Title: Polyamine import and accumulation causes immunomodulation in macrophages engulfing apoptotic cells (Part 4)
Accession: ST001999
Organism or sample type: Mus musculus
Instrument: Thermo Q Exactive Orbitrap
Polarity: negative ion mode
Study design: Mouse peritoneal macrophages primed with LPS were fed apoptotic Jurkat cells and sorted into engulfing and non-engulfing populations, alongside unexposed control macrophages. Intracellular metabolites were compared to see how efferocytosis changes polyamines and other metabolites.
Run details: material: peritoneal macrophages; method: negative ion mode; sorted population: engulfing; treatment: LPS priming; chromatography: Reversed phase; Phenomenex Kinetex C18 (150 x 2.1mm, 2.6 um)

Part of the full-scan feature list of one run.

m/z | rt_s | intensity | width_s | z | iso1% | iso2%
337.184 | 114 | 1.1e5 | 3 | 1 | 21 | -
237.098 | 114 | 9.0e4 | 10 | - | - | -
115.919 | 114 | 8.9e4 | 57 | - | - | -
651.376 | 114 | 4.1e4 | 1 | - | - | -
223.124 | 114 | 4.1e4 | 10 | - | - | -
167.836 | 114 | 3.3e4 | 2 | - | - | -
81.296 | 114 | 3.2e4 | 1 | - | - | -
158.870 | 114 | 3.1e4 | 3 | - | - | -
171.830 | 114 | 2.6e4 | 1 | - | - | -
425.109 | 114 | 2.3e4 | 2 | - | - | -
522.283 | 114 | 2.2e4 | 2 | - | - | -
461.159 | 114 | 1.8e4 | 2 | - | - | -
160.867 | 114 | 1.7e4 | 2 | - | - | -
224.121 | 114 | 1.5e4 | 4 | - | - | -
125.899 | 115 | 4.4e4 | 2 | - | - | -
135.944 | 115 | 3.5e4 | 7 | - | - | -
323.190 | 115 | 2.8e4 | 2 | - | - | -
221.109 | 115 | 2.8e4 | 7 | - | - | -
295.174 | 115 | 2.5e4 | 2 | - | - | -
303.199 | 115 | 2.1e4 | 2 | - | - | -
150.001 | 115 | 1.5e4 | 2 | - | - | -
482.755 | 115 | 1.4e4 | 3 | - | - | -
144.922 | 115 | 4.4e4 | 17 | - | - | -
568.361 | 115 | 3.6e4 | 7 | - | - | -
509.288 | 115 | 2.9e4 | 2 | - | - | -
192.077 | 115 | 1.4e4 | 9 | - | - | -
176.082 | 115 | 1.1e4 | 3 | - | - | -
407.187 | 115 | 1.3e5 | 2 | - | - | -
105.018 | 115 | 8.2e4 | 15 | - | - | -
135.893 | 115 | 7.6e4 | 4 | - | - | -
252.103 | 115 | 6.3e4 | 4 | - | - | -
169.833 | 115 | 4.3e4 | 2 | - | - | -
132.899 | 115 | 3.9e4 | 3 | - | - | -
137.891 | 115 | 3.4e4 | 3 | - | - | -
367.215 | 115 | 3.2e4 | 3 | - | - | -
100.932 | 115 | 2.8e4 | 14 | - | - | -
151.014 | 115 | 1.8e4 | 5 | - | - | -
171.076 | 115 | 1.8e4 | 7 | - | - | -
113.979 | 115 | 1.4e4 | 3 | - | - | -
153.029 | 115 | 1.3e4 | 6 | - | - | -
73.011 | 115 | 1.2e4 | 3 | - | - | -
357.246 | 115 | 1.2e4 | 6 | - | - | -
209.109 | 115 | 1.1e4 | 3 | - | - | -
307.194 | 116 | 1.6e5 | 3 | 1 | 20 | -
599.320 | 116 | 1.0e5 | 3 | 1 | 27 | -
290.197 | 116 | 3.5e4 | 2 | - | - | -
276.181 | 116 | 2.0e4 | 3 | - | - | -
84.800 | 116 | 1.9e4 | 2 | - | - | -
337.205 | 116 | 1.1e5 | 2 | - | - | -
367.231 | 116 | 3.0e4 | 2 | - | - | -
846.618 | 116 | 2.0e4 | 4 | - | - | -
778.560 | 116 | 1.9e4 | 9 | - | - | -
439.124 | 116 | 1.8e4 | 2 | - | - | -
211.094 | 117 | 1.6e5 | 3 | - | - | -
407.280 | 117 | 7.3e4 | 2 | - | - | -
381.231 | 117 | 7.1e4 | 2 | - | - | -
225.110 | 117 | 5.8e4 | 3 | - | - | -
153.991 | 117 | 4.4e4 | 12 | - | - | -
366.165 | 117 | 3.1e4 | 11 | - | - | -
221.154 | 117 | 2.8e4 | 1 | - | - | -
832.605 | 117 | 2.7e4 | 7 | - | - | -
417.210 | 117 | 2.1e4 | 2 | - | - | -
189.112 | 117 | 2.0e4 | 2 | - | - | -
112.988 | 117 | 1.4e4 | 2 | - | - | -
367.160 | 117 | 1.3e4 | 8 | - | - | -
353.215 | 117 | 1.1e5 | 2 | 1 | 16 | -
321.210 | 117 | 7.9e4 | 2 | 1 | 15 | -
473.282 | 117 | 7.3e4 | 2 | 1 | 31 | -
844.607 | 117 | 4.2e4 | 6 | 1 | 48 | -
407.265 | 117 | 3.5e4 | 11 | - | - | -
159.102 | 117 | 3.3e4 | 3 | - | - | -
389.274 | 117 | 2.9e4 | 10 | - | - | -
125.899 | 117 | 2.8e4 | 4 | - | - | -
144.040 | 117 | 2.6e4 | 21 | - | - | -
381.246 | 117 | 2.5e4 | 2 | - | - | -
152.034 | 117 | 2.5e4 | 3 | - | - | -
221.103 | 117 | 2.2e4 | 10 | - | - | -
361.278 | 117 | 1.1e4 | 9 | - | - | -
351.220 | 117 | 1.0e5 | 2 | - | - | -
270.207 | 117 | 6.9e4 | 2 | - | - | -
830.591 | 117 | 5.8e4 | 6 | 1 | 48 | -
473.402 | 117 | 4.3e4 | 3 | 1 | 29 | -
436.283 | 117 | 3.7e4 | 4 | - | - | -
425.257 | 117 | 3.3e4 | 2 | - | - | -
564.330 | 117 | 3.2e4 | 3 | - | - | -
497.167 | 117 | 2.6e4 | 6 | - | - | -
371.138 | 117 | 2.4e4 | 11 | - | - | -
383.036 | 117 | 2.3e4 | 11 | - | - | -
578.346 | 117 | 2.2e4 | 3 | - | - | -
383.174 | 117 | 1.9e4 | 7 | - | - | -
792.575 | 117 | 1.7e4 | 4 | - | - | -
212.978 | 117 | 1.6e4 | 7 | - | - | -
449.312 | 117 | 1.4e4 | 3 | - | - | -
131.989 | 117 | 1.3e4 | 7 | - | - | -
779.563 | 117 | 1.2e4 | 3 | - | - | -
203.128 | 117 | 1.2e4 | 2 | - | - | -
883.533 | 117 | 9.6e3 | 6 | - | - | -
365.218 | 118 | 1.7e5 | 12 | 1 | 22 | -
365.163 | 118 | 1.4e5 | 11 | - | - | -
804.576 | 118 | 1.3e5 | 8 | 1 | 51 | -
305.197 | 118 | 9.0e4 | 12 | - | - | -
818.591 | 118 | 8.8e4 | 7 | 1 | 50 | 17
395.247 | 118 | 8.2e4 | 2 | - | - | -
118.925 | 118 | 7.7e4 | 7 | - | - | -
524.299 | 118 | 5.5e4 | 3 | 1 | 28 | -
369.020 | 118 | 4.9e4 | 9 | - | - | -
940.462 | 118 | 4.6e4 | 2 | 2 | 75 | -
838.560 | 118 | 3.1e4 | 6 | 1 | 47 | -
425.185 | 118 | 2.3e4 | 12 | - | - | -
582.377 | 118 | 2.3e4 | 6 | - | - | -
412.171 | 118 | 1.7e4 | 9 | - | - | -
455.268 | 118 | 1.6e4 | 5 | - | - | -
135.970 | 118 | 1.5e4 | 6 | - | - | -
391.288 | 118 | 1.5e4 | 7 | - | - | -
854.591 | 118 | 1.5e4 | 7 | - | - | -
786.529 | 118 | 1.5e4 | 8 | - | - | -
812.544 | 118 | 1.4e4 | 9 | - | - | -
152.082 | 118 | 1.4e4 | 9 | - | - | -
112.988 | 118 | 1.3e4 | 3 | - | - | -
185.154 | 118 | 1.1e4 | 3 | - | - | -
833.608 | 118 | 1.1e4 | 2 | - | - | -
96.044 | 118 | 1.0e4 | 5 | - | - | -
147.945 | 118 | 8.8e3 | 4 | - | - | -
467.286 | 118 | 1.3e5 | 11 | 1 | 30 | 19
439.273 | 118 | 3.8e4 | 2 | - | - | -
489.277 | 118 | 3.6e4 | 2 | - | - | -
430.181 | 118 | 1.6e4 | 10 | - | - | -
116.971 | 118 | 1.1e4 | 6 | - | - | -
403.324 | 118 | 1.1e4 | 3 | - | - | -
836.543 | 118 | 9.2e3 | 6 | - | - | -
357.122 | 119 | 4.4e4 | 11 | - | - | -
294.982 | 119 | 2.5e4 | 2 | - | - | -
297.047 | 119 | 2.2e4 | 2 | - | - | -
404.233 | 119 | 1.9e4 | 7 | - | - | -
810.527 | 119 | 1.5e4 | 7 | 1 | 57 | -
152.001 | 119 | 1.3e4 | 2 | - | - | -
92.927 | 119 | 1.0e4 | 4 | - | - | -
453.270 | 119 | 1.4e5 | 13 | 1 | 32 | -
107.037 | 119 | 4.4e4 | 26 | - | - | -
403.252 | 119 | 1.7e4 | 9 | - | - | -
760.513 | 119 | 1.7e4 | 6 | - | - | -
444.142 | 119 | 1.2e4 | 5 | - | - | -
229.180 | 119 | 1.2e4 | 3 | - | - | -
408.266 | 119 | 9.9e3 | 6 | - | - | -
89.034 | 119 | 9.3e3 | 3 | - | - | -
429.180 | 119 | 6.4e4 | 12 | - | - | -
411.169 | 119 | 5.1e4 | 11 | - | - | -
405.267 | 119 | 4.0e4 | 2 | - | - | -
213.149 | 119 | 3.9e4 | 2 | - | - | -
443.195 | 119 | 2.8e4 | 11 | - | - | -
403.288 | 119 | 2.1e4 | 11 | - | - | -
421.263 | 119 | 1.2e4 | 5 | - | - | -
137.890 | 119 | 1.2e4 | 16 | - | - | -
174.886 | 119 | 8.3e3 | 4 | - | - | -
787.532 | 120 | 9.2e3 | 5 | - | - | -
94.924 | 120 | 8.3e3 | 3 | - | - | -
237.149 | 120 | 1.4e4 | 2 | - | - | -
286.202 | 120 | 1.4e4 | 2 | - | - | -
223.028 | 121 | 8.9e4 | 3 | - | - | -
240.058 | 121 | 5.2e4 | 2 | - | - | -
241.056 | 121 | 4.3e4 | 2 | - | - | -
285.065 | 121 | 1.1e4 | 3 | - | - | -
248.973 | 121 | 6.7e3 | 6 | - | - | -
175.098 | 122 | 5.6e3 | 7 | - | - | -
774.529 | 122 | 5.3e3 | 3 | - | - | -
378.293 | 122 | 5.2e3 | 4 | - | - | -
168.077 | 122 | 4.8e3 | 5 | - | - | -
329.288 | 122 | 4.6e3 | 2 | - | - | -
239.128 | 123 | 5.5e4 | 2 | - | - | -
227.165 | 123 | 1.2e5 | 3 | - | - | -
865.502 | 123 | 5.2e4 | 2 | - | - | -
207.138 | 123 | 1.7e4 | 3 | - | - | -
885.549 | 123 | 1.0e4 | 4 | - | - | -
243.196 | 123 | 1.0e4 | 2 | - | - | -
169.122 | 123 | 6.3e3 | 5 | - | - | -
431.184 | 124 | 1.7e4 | 2 | - | - | -
191.107 | 124 | 1.2e4 | 3 | - | - | -
313.238 | 124 | 9.5e3 | 4 | - | - | -
285.207 | 124 | 6.7e3 | 3 | - | - | -
867.517 | 124 | 3.6e4 | 2 | 1 | 57 | -
459.202 | 124 | 8.4e3 | 4 | - | - | -
473.217 | 124 | 7.9e3 | 4 | - | - | -
211.133 | 125 | 1.8e4 | 2 | - | - | -
843.517 | 125 | 1.5e4 | 3 | 1 | 54 | -
241.180 | 125 | 7.5e3 | 4 | - | - | -
190.061 | 126 | 5.5e3 | 5 | - | - | -
869.533 | 127 | 1.3e4 | 3 | 1 | 58 | -
407.283 | 127 | 4.1e3 | 3 | - | - | -
313.078 | 128 | 2.0e4 | 2 | - | - | -
171.138 | 129 | 1.0e5 | 2 | 1 | 12 | -
70.011 | 129 | 5.4e3 | 5 | - | - | -
101.995 | 129 | 4.7e3 | 5 | - | - | -
99.007 | 130 | 5.3e3 | 7 | - | - | -
271.227 | 131 | 1.5e4 | 3 | - | - | -
146.022 | 131 | 1.3e4 | 17 | - | - | -
108.015 | 131 | 4.8e3 | 3 | - | - | -
269.212 | 132 | 1.4e4 | 3 | - | - | -
306.200 | 132 | 5.5e3 | 6 | - | - | -
120.014 | 132 | 4.6e3 | 5 | - | - | -
148.001 | 132 | 7.6e3 | 10 | - | - | -
